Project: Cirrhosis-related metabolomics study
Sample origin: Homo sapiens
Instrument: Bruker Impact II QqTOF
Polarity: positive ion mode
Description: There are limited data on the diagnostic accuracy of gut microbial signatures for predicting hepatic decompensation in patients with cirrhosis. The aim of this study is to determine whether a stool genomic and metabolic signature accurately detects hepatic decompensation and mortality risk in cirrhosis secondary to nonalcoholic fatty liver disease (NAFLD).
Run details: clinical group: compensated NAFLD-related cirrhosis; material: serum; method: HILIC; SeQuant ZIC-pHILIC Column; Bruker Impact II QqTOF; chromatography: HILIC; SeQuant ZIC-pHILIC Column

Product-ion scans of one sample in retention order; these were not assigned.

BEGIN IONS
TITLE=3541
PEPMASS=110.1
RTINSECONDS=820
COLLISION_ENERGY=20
82.1 999
END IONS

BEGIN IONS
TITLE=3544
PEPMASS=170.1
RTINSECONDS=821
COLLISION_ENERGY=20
95.1 190
96.1 999
97.1 323
109.1 312
124.1 215
126.1 187
170.1 580
END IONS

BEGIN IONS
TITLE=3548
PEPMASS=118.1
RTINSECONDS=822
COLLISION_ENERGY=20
118.1 999
END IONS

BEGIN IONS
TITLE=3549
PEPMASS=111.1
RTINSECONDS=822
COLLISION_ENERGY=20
82.1 999
111.1 945
END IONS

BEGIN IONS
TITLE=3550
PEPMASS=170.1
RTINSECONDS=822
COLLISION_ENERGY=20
95.1 246
96.1 999
109.1 239
124.1 136
126.1 229
170.1 499
END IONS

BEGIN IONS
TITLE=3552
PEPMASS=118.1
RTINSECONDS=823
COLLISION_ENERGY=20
118.1 999
END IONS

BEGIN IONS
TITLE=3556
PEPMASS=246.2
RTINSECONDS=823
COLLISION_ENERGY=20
70.1 261
106.1 198
246.2 999
END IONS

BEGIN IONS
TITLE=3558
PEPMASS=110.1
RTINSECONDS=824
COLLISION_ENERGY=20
82.1 987
83.1 999
END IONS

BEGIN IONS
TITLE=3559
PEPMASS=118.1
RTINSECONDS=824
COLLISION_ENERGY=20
118.1 999
END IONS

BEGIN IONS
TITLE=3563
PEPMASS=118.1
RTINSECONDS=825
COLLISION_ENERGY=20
118.1 999
END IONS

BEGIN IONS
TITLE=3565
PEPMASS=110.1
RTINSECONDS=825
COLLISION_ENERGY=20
83.1 999
END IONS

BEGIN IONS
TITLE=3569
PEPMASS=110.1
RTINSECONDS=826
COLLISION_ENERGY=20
82.1 748
83.1 999
END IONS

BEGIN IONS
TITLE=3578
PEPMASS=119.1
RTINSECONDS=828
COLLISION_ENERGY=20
72.1 999
END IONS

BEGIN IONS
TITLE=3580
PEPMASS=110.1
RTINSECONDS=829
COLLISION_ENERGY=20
82.1 776
83.1 999
END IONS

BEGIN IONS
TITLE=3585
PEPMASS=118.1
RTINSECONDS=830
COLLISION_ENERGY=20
118.1 999
END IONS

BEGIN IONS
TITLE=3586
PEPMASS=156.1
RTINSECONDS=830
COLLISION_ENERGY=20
82.1 114
83.1 233
93.0 120
95.1 94
99.0 32
110.1 999
111.1 64
156.1 115
END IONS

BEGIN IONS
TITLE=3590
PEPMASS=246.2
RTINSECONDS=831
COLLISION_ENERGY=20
88.1 330
246.2 999
END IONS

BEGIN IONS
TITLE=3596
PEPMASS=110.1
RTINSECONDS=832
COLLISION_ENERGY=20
83.1 999
END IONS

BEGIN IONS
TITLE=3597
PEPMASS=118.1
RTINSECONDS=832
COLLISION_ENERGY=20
118.1 999
END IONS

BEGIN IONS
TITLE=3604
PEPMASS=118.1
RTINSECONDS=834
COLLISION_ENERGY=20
72.1 264
118.1 999
END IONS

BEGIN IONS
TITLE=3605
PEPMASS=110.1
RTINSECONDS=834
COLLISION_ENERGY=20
82.1 999
83.1 997
END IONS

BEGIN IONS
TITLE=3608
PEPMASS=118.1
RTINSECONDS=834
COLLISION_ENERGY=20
118.1 999
END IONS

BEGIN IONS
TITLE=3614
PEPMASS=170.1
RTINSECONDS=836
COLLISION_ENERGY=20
95.1 260
96.1 999
97.1 238
109.1 390
124.1 351
170.1 563
END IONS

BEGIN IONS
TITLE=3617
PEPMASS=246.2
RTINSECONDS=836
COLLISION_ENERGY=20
81.1 256
88.1 185
246.2 999
END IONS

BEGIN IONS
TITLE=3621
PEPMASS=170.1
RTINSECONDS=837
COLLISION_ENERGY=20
96.1 999
97.1 240
109.1 349
124.1 215
170.1 448
END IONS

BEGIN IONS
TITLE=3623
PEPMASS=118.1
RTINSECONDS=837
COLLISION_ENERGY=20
118.1 999
END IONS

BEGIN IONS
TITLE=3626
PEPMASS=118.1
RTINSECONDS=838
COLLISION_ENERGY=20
118.1 999
END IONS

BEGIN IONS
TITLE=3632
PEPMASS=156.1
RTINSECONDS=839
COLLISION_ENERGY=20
82.1 111
83.1 258
93.0 151
95.1 85
110.1 999
111.1 96
156.1 116
END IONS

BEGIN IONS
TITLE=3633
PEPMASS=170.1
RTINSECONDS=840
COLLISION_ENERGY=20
95.1 249
96.1 999
109.1 362
170.1 387
END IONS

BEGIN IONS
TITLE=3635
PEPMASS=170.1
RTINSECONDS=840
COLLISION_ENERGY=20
95.1 245
96.1 999
109.1 273
170.1 412
END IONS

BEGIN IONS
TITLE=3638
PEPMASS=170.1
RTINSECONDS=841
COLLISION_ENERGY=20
95.1 290
96.1 999
109.1 557
124.1 294
126.1 299
170.1 476
END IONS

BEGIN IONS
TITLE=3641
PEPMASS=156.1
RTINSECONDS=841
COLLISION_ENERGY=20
82.1 90
83.1 211
93.0 115
95.1 55
99.0 62
110.1 999
111.1 74
156.1 132
END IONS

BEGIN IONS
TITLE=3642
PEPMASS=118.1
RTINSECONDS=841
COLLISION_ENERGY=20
118.1 999
END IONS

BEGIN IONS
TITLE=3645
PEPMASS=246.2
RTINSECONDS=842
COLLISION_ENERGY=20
106.1 204
228.2 204
246.2 999
END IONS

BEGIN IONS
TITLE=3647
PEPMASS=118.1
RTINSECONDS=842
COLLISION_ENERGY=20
118.1 999
END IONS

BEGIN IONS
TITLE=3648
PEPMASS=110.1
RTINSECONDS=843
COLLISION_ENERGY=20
82.1 999
END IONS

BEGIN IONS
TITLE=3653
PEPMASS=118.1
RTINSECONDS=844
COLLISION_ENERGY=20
118.1 999
END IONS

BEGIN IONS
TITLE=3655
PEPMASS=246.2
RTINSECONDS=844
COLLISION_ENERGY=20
88.1 221
246.2 999
END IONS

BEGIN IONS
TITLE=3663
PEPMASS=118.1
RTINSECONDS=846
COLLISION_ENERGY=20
118.1 999
END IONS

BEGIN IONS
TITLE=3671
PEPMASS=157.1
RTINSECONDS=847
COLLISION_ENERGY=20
82.1 75
83.1 138
93.0 81
95.1 98
99.0 63
110.1 999
111.1 54
END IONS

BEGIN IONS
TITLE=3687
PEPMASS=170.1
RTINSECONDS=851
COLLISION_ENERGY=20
96.1 999
END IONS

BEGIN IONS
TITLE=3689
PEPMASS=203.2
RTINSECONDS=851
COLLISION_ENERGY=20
70.1 999
END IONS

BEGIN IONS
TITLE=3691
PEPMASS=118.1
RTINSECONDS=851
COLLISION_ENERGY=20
72.1 260
118.1 999
END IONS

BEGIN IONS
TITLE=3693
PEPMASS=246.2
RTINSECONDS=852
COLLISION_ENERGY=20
81.1 220
246.2 999
END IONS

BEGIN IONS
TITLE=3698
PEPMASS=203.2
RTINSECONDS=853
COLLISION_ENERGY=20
70.1 999
END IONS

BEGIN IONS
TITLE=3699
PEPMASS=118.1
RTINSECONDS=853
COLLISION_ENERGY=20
118.1 999
END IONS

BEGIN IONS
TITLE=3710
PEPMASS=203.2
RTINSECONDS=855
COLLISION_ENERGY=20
70.1 999
71.1 307
88.1 278
116.1 295
203.2 357
END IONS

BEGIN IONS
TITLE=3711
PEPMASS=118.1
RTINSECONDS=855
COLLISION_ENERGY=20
118.1 999
END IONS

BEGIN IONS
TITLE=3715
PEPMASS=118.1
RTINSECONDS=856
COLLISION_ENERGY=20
118.1 999
END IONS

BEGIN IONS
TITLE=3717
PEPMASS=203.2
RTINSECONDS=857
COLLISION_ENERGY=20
70.1 999
71.1 198
88.1 233
116.1 365
158.1 181
203.2 389
END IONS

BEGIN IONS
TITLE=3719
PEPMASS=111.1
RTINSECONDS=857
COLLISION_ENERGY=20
83.1 999
END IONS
